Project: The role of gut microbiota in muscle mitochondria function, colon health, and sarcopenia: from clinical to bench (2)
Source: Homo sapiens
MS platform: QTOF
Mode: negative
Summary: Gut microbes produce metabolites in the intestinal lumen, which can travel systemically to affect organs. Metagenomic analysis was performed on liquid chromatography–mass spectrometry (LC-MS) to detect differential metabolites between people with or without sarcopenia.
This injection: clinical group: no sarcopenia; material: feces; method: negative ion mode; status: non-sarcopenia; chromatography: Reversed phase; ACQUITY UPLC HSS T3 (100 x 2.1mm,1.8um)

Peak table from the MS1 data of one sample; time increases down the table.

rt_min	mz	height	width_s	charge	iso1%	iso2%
4.92	141.868	1.7e3	30	-	-	-
4.92	138.019	1.2e3	14	-	-	-
4.92	232.059	5.4e2	47	-	-	-
4.92	363.949	4.7e2	2	-	-	-
4.92	220.846	4.6e2	12	-	-	-
4.92	606.298	3.1e2	9	-	-	-
4.92	201.888	2.9e2	4	-	-	-
4.92	364.139	1.3e3	3	-	-	-
4.92	139.112	1.0e3	3	-	-	-
4.92	331.166	8.2e2	2	-	-	-
4.92	287.176	6.3e2	3	-	-	-
4.92	223.096	4.4e2	2	-	-	-
4.92	327.974	3.9e2	2	-	-	-
4.93	301.144	1.1e3	3	-	-	-
4.93	399.168	8.1e2	3	-	-	-
4.93	303.217	7.2e2	4	-	-	-
4.93	426.187	6.4e2	2	-	-	-
4.93	224.826	5.2e2	43	-	-	-
4.93	227.129	4.8e2	35	-	-	-
4.93	485.180	4.6e2	2	-	-	-
4.93	243.160	3.2e2	5	-	-	-
4.94	341.105	1.4e3	4	1	22	-
4.94	255.150	1.3e3	3	-	-	-
4.94	170.885	3.6e2	8	-	-	-
4.94	257.166	2.9e2	4	-	-	-
4.94	110.984	2.4e2	4	-	-	-
4.95	343.120	1.5e3	4	-	-	-
4.95	253.827	2.8e2	3	-	-	-
4.96	143.865	1.2e3	30	-	-	-
4.96	203.832	5.8e2	24	-	-	-
4.96	459.168	5.6e2	7	-	-	-
4.96	222.831	5.4e2	19	-	-	-
4.96	234.112	4.8e2	2	-	-	-
4.96	217.851	4.2e2	24	-	-	-
4.96	253.050	4.0e2	2	-	-	-
4.96	557.260	3.4e2	2	-	-	-
4.96	187.861	3.1e2	12	-	-	-
4.97	164.836	1.4e3	42	-	-	-
4.97	178.834	6.6e2	14	-	-	-
4.97	113.097	5.9e2	37	-	-	-
4.97	119.037	2.8e2	8	-	-	-
4.97	245.895	3.4e2	9	-	-	-
4.98	115.077	5.0e2	24	-	-	-
4.98	113.989	3.9e2	24	-	-	-
4.98	414.166	3.2e2	3	-	-	-
4.98	981.015	3.0e2	10	-	-	-
4.98	103.920	2.6e2	4	-	-	-
4.98	315.130	2.4e2	5	-	-	-
4.99	247.155	4.0e2	12	-	-	-
4.99	189.956	3.1e2	8	-	-	-
5.00	449.883	3.8e2	4	-	-	-
5.00	369.909	3.8e2	4	-	-	-
5.00	201.889	3.3e2	3	-	-	-
5.01	391.870	1.5e3	4	-	-	-
5.01	197.903	5.1e2	21	-	-	-
5.01	262.069	3.5e2	6	-	-	-
5.01	127.871	3.2e2	15	-	-	-
5.02	241.014	6.5e2	4	-	-	-
5.02	447.886	5.8e2	4	-	-	-
5.02	579.940	4.3e2	2	-	-	-
5.02	385.881	2.8e2	2	-	-	-
5.02	263.012	3.1e2	2	-	-	-
5.02	199.760	2.8e2	8	-	-	-
5.03	247.082	5.3e2	16	-	-	-
5.03	319.159	5.1e2	4	-	-	-
5.03	570.117	3.2e2	2	-	-	-
5.04	470.275	6.6e2	3	-	-	-
5.04	501.214	4.3e2	2	-	-	-
5.04	568.120	3.7e2	2	-	-	-
5.04	183.103	3.7e2	3	-	-	-
5.04	669.308	3.2e2	4	-	-	-
5.04	363.945	2.7e2	3	-	-	-
5.05	355.223	9.9e2	8	-	-	-
5.05	158.847	4.0e2	33	-	-	-
5.05	239.079	3.5e2	3	-	-	-
5.05	268.953	3.3e2	3	-	-	-
5.06	201.025	4.2e2	34	-	-	-
5.06	239.076	3.7e2	4	-	-	-
5.07	355.924	4.9e2	3	-	-	-
5.07	179.841	4.1e2	38	-	-	-
5.07	160.810	3.4e2	4	-	-	-
5.07	587.285	3.3e2	4	-	-	-
5.08	353.927	4.7e2	2	-	-	-
5.08	431.209	4.6e2	10	-	-	-
5.08	222.835	4.3e2	3	-	-	-
5.08	461.192	3.8e2	3	-	-	-
5.08	273.170	3.4e2	5	-	-	-
5.09	437.948	8.1e2	3	-	-	-
5.09	565.321	5.6e2	10	-	-	-
5.09	383.153	4.9e2	5	-	-	-
5.10	201.802	9.5e2	125	-	-	-
5.10	542.241	7.1e2	3	-	-	-
5.10	243.898	5.6e2	24	-	-	-
5.10	270.618	5.4e2	4	-	-	-
5.10	220.846	4.8e2	25	-	-	-
5.10	547.284	3.8e2	2	-	-	-
5.11	439.947	6.7e2	3	-	-	-
5.11	450.296	5.2e2	11	-	-	-
5.12	539.191	6.5e2	2	-	-	-
5.12	485.216	4.0e2	6	-	-	-
5.12	213.113	4.4e2	20	-	-	-
5.12	173.013	4.0e2	12	-	-	-
5.12	233.066	2.7e2	5	-	-	-
5.13	223.840	7.7e2	27	-	-	-
5.13	359.170	5.6e2	4	-	-	-
5.13	166.866	4.5e2	12	-	-	-
5.14	487.235	1.3e3	4	1	31	-
5.14	403.225	1.1e3	3	-	-	-
5.14	201.834	9.0e2	28	-	-	-
5.14	323.092	7.3e2	4	-	-	-
5.14	430.243	6.9e2	3	-	-	-
5.14	492.279	5.3e2	2	-	-	-
5.14	256.822	4.7e2	39	-	-	-
5.15	304.077	1.1e3	3	-	-	-
5.15	349.084	9.6e2	4	-	-	-
5.15	386.087	8.6e2	3	-	-	-
5.15	117.020	5.2e2	239	-	-	-
5.15	390.058	4.8e2	3	-	-	-
5.15	484.207	4.0e2	2	-	-	-
5.15	473.949	3.9e2	2	-	-	-
5.15	475.946	3.8e2	2	-	-	-
5.15	194.956	3.3e2	21	-	-	-
5.15	211.947	3.3e2	14	-	-	-
5.16	427.099	6.1e2	3	-	-	-
5.16	271.626	4.1e2	2	-	-	-
5.16	439.969	4.0e2	2	-	-	-
5.16	351.083	3.8e2	2	-	-	-
5.16	437.972	3.8e2	3	-	-	-
5.16	401.995	3.3e2	2	-	-	-
5.17	500.267	6.6e2	3	-	-	-
5.17	374.087	4.8e2	4	-	-	-
5.17	210.949	3.8e2	11	-	-	-
5.17	311.092	3.7e2	2	-	-	-
5.17	655.296	3.6e2	4	-	-	-
5.17	268.953	2.6e2	5	-	-	-
5.18	125.874	4.6e2	27	-	-	-
5.18	177.845	4.5e2	36	-	-	-
5.18	391.177	3.2e2	6	-	-	-
5.18	253.827	3.0e2	3	-	-	-
5.19	331.154	6.9e2	3	-	-	-
5.20	395.209	1.1e3	3	-	-	-
5.20	213.092	1.1e3	3	-	-	-
5.20	415.102	6.8e2	6	-	-	-
5.20	484.208	3.8e2	2	-	-	-
5.21	393.194	1.3e3	9	1	22	-
5.21	224.062	9.9e2	15	-	-	-
5.21	491.284	5.8e2	13	-	-	-
5.21	119.947	3.8e2	33	-	-	-
5.22	437.949	8.9e2	3	-	-	-
5.22	439.946	8.4e2	3	-	-	-
5.22	431.208	7.4e2	6	-	-	-
5.22	443.173	5.7e2	3	-	-	-
5.22	299.090	5.5e2	2	-	-	-
5.22	170.885	4.6e2	9	-	-	-
5.22	428.227	4.5e2	2	-	-	-
5.22	425.253	4.3e2	2	-	-	-
5.22	490.242	3.5e2	2	-	-	-
5.23	568.103	7.8e2	2	-	-	-
5.23	566.104	7.5e2	3	-	-	-
5.23	811.532	5.8e2	2	-	-	-
5.23	463.221	3.7e2	2	-	-	-
5.23	501.252	3.4e2	2	-	-	-
5.23	981.015	3.4e2	25	-	-	-
5.23	487.267	3.3e2	2	-	-	-
5.23	254.948	2.9e2	4	-	-	-
5.24	239.080	3.3e2	4	-	-	-
5.24	129.092	2.7e2	11	-	-	-
5.25	413.163	3.3e2	5	-	-	-
5.26	813.548	5.1e2	2	-	-	-
5.27	327.123	1.6e3	3	-	-	-
5.27	448.197	9.4e2	3	-	-	-
5.27	489.282	9.3e2	4	-	-	-
5.27	268.954	2.9e2	6	-	-	-
5.27	465.238	1.4e3	4	1	34	37
5.27	349.120	1.3e3	3	-	-	-
5.27	527.228	1.2e3	3	1	35	-
5.27	390.119	1.2e3	3	-	-	-
5.27	581.404	8.1e2	3	-	-	-
5.27	446.193	6.3e2	4	-	-	-
5.27	246.005	6.0e2	3	-	-	-
5.27	381.227	5.7e2	3	-	-	-
5.27	279.123	5.6e2	7	-	-	-
5.27	385.170	4.8e2	22	-	-	-
5.27	103.977	2.7e2	6	-	-	-
5.28	376.139	1.4e3	3	-	-	-
5.28	313.144	1.2e3	4	-	-	-
5.28	572.115	1.0e3	3	-	-	-
5.28	168.030	6.8e2	12	-	-	-
5.28	837.546	6.7e2	2	-	-	-
5.28	503.265	4.9e2	4	-	-	-
5.28	351.118	4.8e2	2	-	-	-
5.28	473.984	4.7e2	2	-	-	-
5.28	605.295	4.6e2	4	-	-	-
5.28	475.982	4.3e2	2	-	-	-
5.28	571.216	4.3e2	3	-	-	-
5.28	325.108	4.1e2	4	-	-	-
5.28	243.160	3.8e2	28	-	-	-
5.28	565.268	3.7e2	2	-	-	-
5.28	555.240	3.2e2	2	-	-	-
5.28	544.197	3.2e2	3	-	-	-
5.29	550.185	7.2e2	3	-	-	-
5.30	428.228	1.2e3	3	1	30	-
5.30	427.178	5.8e2	4	-	-	-
5.30	198.808	3.1e2	2	-	-	-
5.31	425.253	1.2e3	3	-	-	-
5.31	401.209	8.5e2	3	-	-	-
5.31	492.294	6.1e2	14	-	-	-
5.32	464.301	6.8e2	3	-	-	-
5.32	373.186	6.3e2	4	-	-	-
5.32	193.816	5.3e2	103	-	-	-
5.32	127.871	3.6e2	5	-	-	-
5.33	457.235	5.0e2	2	-	-	-
5.33	198.907	5.0e2	37	-	-	-
5.33	353.233	4.6e2	3	-	-	-
5.33	484.253	4.4e2	2	-	-	-
5.33	166.866	3.6e2	10	-	-	-
5.33	583.292	3.0e2	4	-	-	-
5.33	363.941	2.9e2	9	-	-	-
5.34	215.129	3.4e2	4	-	-	-
5.35	243.899	5.7e2	7	-	-	-
5.36	225.927	1.3e3	37	-	-	-
5.36	125.874	4.3e2	11	-	-	-
5.36	545.277	3.1e2	4	-	-	-
5.37	534.306	1.3e3	3	-	-	-
5.37	253.827	3.6e2	4	-	-	-
5.37	119.037	3.3e2	9	-	-	-
5.37	176.837	8.0e2	11	-	-	-
5.37	211.134	7.2e2	3	-	-	-
5.37	643.287	4.9e2	4	-	-	-
5.37	520.910	3.0e2	3	-	-	-
5.38	381.227	7.0e2	2	-	-	-
5.38	411.185	5.9e2	4	-	-	-
5.38	297.983	4.8e2	24	-	-	-
5.38	258.819	3.7e2	32	-	-	-
5.38	170.885	3.3e2	5	-	-	-
5.39	146.966	1.4e3	43	-	-	-
5.39	245.895	3.6e2	4	-	-	-
5.39	238.579	3.4e2	18	-	-	-
5.40	670.305	5.7e2	4	1	58	-
5.40	652.229	4.3e2	2	-	-	-
5.40	158.847	2.9e2	6	-	-	-
5.41	399.008	4.9e2	3	-	-	-
5.41	337.138	4.6e2	2	-	-	-
5.41	217.850	3.7e2	11	-	-	-
5.41	274.145	1.4e3	3	-	-	-
5.41	343.212	8.0e2	3	-	-	-
5.41	310.121	5.8e2	2	-	-	-
5.41	434.985	5.1e2	2	-	-	-
5.42	452.997	5.2e2	3	-	-	-
5.42	412.121	3.8e2	3	-	-	-
5.43	901.434	1.3e3	2	-	-	-
5.43	487.236	7.8e2	7	-	-	-
5.43	268.954	2.9e2	5	-	-	-
5.45	486.174	4.4e2	2	-	-	-
5.45	241.144	4.0e2	30	-	-	-
5.45	331.121	3.4e2	3	-	-	-
5.45	391.177	3.3e2	4	-	-	-
5.45	445.225	3.1e2	2	-	-	-
5.46	141.017	7.7e2	12	-	-	-
5.46	427.178	5.9e2	6	-	-	-
5.46	194.955	4.0e2	7	-	-	-
5.46	353.232	5.5e2	2	-	-	-
5.47	251.128	1.6e3	3	-	-	-
5.47	379.212	5.9e2	3	-	-	-
5.47	515.267	4.9e2	3	-	-	-
5.47	225.113	3.5e2	4	-	-	-
5.48	296.113	7.1e2	3	-	-	-
5.48	442.131	3.6e2	4	-	-	-
5.49	568.102	6.5e2	4	1	43	-
5.49	463.222	6.0e2	4	-	-	-
5.50	566.105	8.7e2	4	-	-	-
5.50	539.101	6.4e2	3	-	-	-
5.50	490.241	5.6e2	4	-	-	-
5.50	487.265	4.9e2	4	-	-	-
5.50	586.129	4.6e2	3	-	-	-
5.50	535.176	4.3e2	4	-	-	-
5.51	615.049	1.4e3	3	-	-	-
5.51	407.196	1.1e3	3	-	-	-
5.51	513.208	1.1e3	3	-	-	-
5.51	939.382	8.9e2	3	1	70	-
5.51	172.134	6.8e2	2	-	-	-
5.51	178.078	6.2e2	2	-	-	-
5.51	235.098	5.5e2	3	-	-	-
5.51	422.207	3.7e2	2	-	-	-
5.51	570.161	1.1e3	4	1	29	-
5.51	488.168	9.0e2	4	-	-	-
5.51	468.259	8.7e2	3	-	-	-
5.51	564.205	5.8e2	3	-	-	-
5.51	304.157	5.5e2	2	-	-	-
5.51	294.149	5.1e2	2	-	-	-
5.52	272.129	1.4e3	3	-	-	-
5.52	607.311	1.1e3	4	1	36	-
5.52	501.250	5.3e2	4	-	-	-
5.52	317.113	4.1e2	4	-	-	-
5.53	174.997	1.5e3	4	-	-	-
5.53	545.276	9.1e2	3	-	-	-
5.53	387.201	7.5e2	4	-	-	-
5.53	637.286	4.7e2	14	-	-	-
5.53	393.191	2.7e2	3	-	-	-
5.55	482.228	5.9e2	3	-	-	-
5.55	480.213	5.2e2	2	-	-	-
5.56	521.322	5.4e2	2	-	-	-
5.56	329.139	8.4e2	3	-	-	-
5.56	222.831	4.4e2	6	-	-	-
5.56	177.845	3.6e2	10	-	-	-
5.57	225.070	1.0e3	16	-	-	-
5.57	416.227	1.0e3	3	-	-	-
5.57	389.209	3.6e2	2	-	-	-
5.58	201.025	5.0e2	11	-	-	-
5.58	478.097	4.9e2	2	-	-	-
5.58	655.295	3.7e2	5	-	-	-
5.58	389.160	3.6e2	3	-	-	-
5.58	669.311	3.6e2	5	-	-	-
5.58	633.290	3.4e2	6	-	-	-
5.58	480.095	3.4e2	2	-	-	-
5.58	173.012	3.0e2	3	-	-	-
5.58	201.889	2.9e2	4	-	-	-
5.58	259.153	2.8e2	9	-	-	-
5.59	222.952	1.1e3	12	-	-	-
5.59	438.997	5.8e2	2	-	-	-
5.59	339.156	5.5e2	3	-	-	-
5.59	437.000	5.4e2	2	-	-	-
5.59	401.025	5.1e2	3	-	-	-
5.59	472.143	4.5e2	3	-	-	-
5.59	473.213	4.1e2	2	-	-	-
5.59	245.895	3.6e2	4	-	-	-
5.59	529.281	2.8e2	5	-	-	-
5.60	429.194	1.2e3	4	1	28	-
5.60	367.211	9.6e2	3	-	-	-
5.60	194.928	8.6e2	12	-	-	-
5.60	312.136	7.6e2	2	-	-	-
5.60	195.933	6.7e2	12	-	-	-
5.60	370.092	5.6e2	3	-	-	-
5.60	224.826	4.7e2	81	-	-	-
5.60	274.144	3.7e2	2	-	-	-
5.60	125.874	3.6e2	10	-	-	-
5.60	166.866	3.4e2	10	-	-	-
5.61	385.168	1.0e3	5	-	-	-
5.61	170.885	3.6e2	9	-	-	-
5.61	119.037	3.2e2	4	-	-	-
5.61	215.129	1.3e3	3	-	-	-
5.61	220.846	4.8e2	12	-	-	-
5.61	217.850	4.4e2	11	-	-	-
5.61	119.947	3.8e2	10	-	-	-
5.62	225.926	1.5e3	12	-	-	-
5.62	194.956	3.9e2	10	-	-	-
5.62	258.819	3.7e2	11	-	-	-
5.62	158.847	3.7e2	5	-	-	-
5.63	307.097	9.0e2	4	-	-	-
5.63	201.834	8.9e2	12	-	-	-
5.63	443.209	6.1e2	5	-	-	-
5.63	203.832	5.5e2	12	-	-	-
5.63	207.066	5.3e2	3	-	-	-
5.64	172.994	8.2e2	4	-	-	-
5.64	495.331	4.4e2	2	-	-	-
5.64	507.177	3.8e2	2	-	-	-
5.65	471.201	1.7e3	3	-	-	-
5.65	534.196	7.5e2	3	-	-	-
5.65	407.170	5.9e2	3	-	-	-
5.65	516.179	3.7e2	2	-	-	-
5.65	981.017	3.2e2	13	-	-	-
5.66	454.170	1.5e3	2	1	25	-
5.66	466.263	5.0e2	7	-	-	-
5.66	220.037	4.3e2	2	-	-	-
5.66	439.226	1.0e3	3	-	-	-
5.66	520.215	6.5e2	3	-	-	-
5.67	463.269	8.1e2	3	-	-	-
5.67	239.084	6.7e2	16	-	-	-
5.67	216.881	3.0e2	3	-	-	-
5.68	442.189	5.9e2	5	-	-	-
5.68	423.274	4.5e2	5	-	-	-
5.68	232.059	3.6e2	4	-	-	-
5.68	363.941	2.9e2	12	-	-	-
5.69	129.092	1.0e3	33	-	-	-
5.69	488.238	4.6e2	7	-	-	-
5.69	179.841	4.4e2	11	-	-	-
5.69	173.013	3.7e2	6	-	-	-
5.69	245.894	3.0e2	3	-	-	-
5.70	127.113	8.8e2	33	-	-	-
5.70	197.904	5.3e2	11	-	-	-
5.70	198.907	4.9e2	10	-	-	-
5.71	192.958	9.3e2	12	-	-	-
5.71	241.144	4.3e2	12	-	-	-
5.71	434.144	9.6e2	3	-	-	-
5.71	158.847	3.9e2	9	-	-	-
5.71	579.327	3.8e2	3	-	-	-
5.71	238.578	3.5e2	2	-	-	-
5.71	255.159	2.6e2	2	-	-	-
5.72	481.212	5.2e2	4	-	-	-
5.72	364.939	4.8e2	6	-	-	-
5.72	440.275	3.4e2	2	-	-	-
5.73	647.233	5.9e2	3	-	-	-
5.73	576.398	4.2e2	3	-	-	-
5.73	544.200	3.6e2	4	-	-	-
5.73	268.953	3.2e2	6	-	-	-
5.74	431.209	8.5e2	5	-	-	-
5.74	409.189	7.5e2	6	-	-	-
5.74	550.185	6.8e2	4	-	-	-
5.74	571.217	6.2e2	4	-	-	-
5.74	528.231	4.9e2	4	-	-	-
